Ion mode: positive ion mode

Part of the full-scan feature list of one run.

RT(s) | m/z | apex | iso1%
1048 | 542.538 | 4.3e1 | -
1048 | 630.566 | 1.4e2 | -
1048 | 595.564 | 1.4e2 | -
1048 | 553.526 | 1.2e2 | -
1048 | 540.429 | 8.7e1 | -
1048 | 462.383 | 8.5e1 | -
1048 | 696.575 | 8.0e1 | -
1048 | 724.612 | 6.7e1 | -
1048 | 486.386 | 6.2e1 | -
1048 | 555.548 | 5.7e1 | -
1048 | 711.566 | 5.6e1 | -
1048 | 336.289 | 4.6e1 | -
1049 | 507.438 | 1.3e2 | -
1049 | 526.509 | 1.3e2 | -
1049 | 503.406 | 1.1e2 | -
1049 | 451.380 | 1.1e2 | -
1049 | 613.512 | 1.1e2 | -
1049 | 689.495 | 9.9e1 | -
1049 | 415.292 | 9.3e1 | -
1049 | 639.519 | 8.3e1 | -
1049 | 832.207 | 8.2e1 | -
1049 | 405.305 | 7.4e1 | -
1049 | 625.513 | 7.1e1 | -
1049 | 630.444 | 4.5e1 | -
1049 | 589.512 | 1.3e2 | -
1049 | 655.546 | 9.8e1 | -
1049 | 397.330 | 8.7e1 | -
1049 | 680.660 | 7.9e1 | -
1049 | 583.452 | 7.8e1 | -
1049 | 460.359 | 6.8e1 | -
1049 | 444.339 | 6.5e1 | -
1049 | 653.518 | 6.0e1 | -
1049 | 744.555 | 5.4e1 | -
1049 | 146.980 | 5.2e1 | -
1049 | 412.371 | 4.4e1 | -
1049 | 527.523 | 4.3e1 | -
1050 | 662.614 | 1.5e2 | -
1050 | 535.469 | 1.5e2 | -
1050 | 554.541 | 1.4e2 | -
1050 | 441.353 | 1.3e2 | -
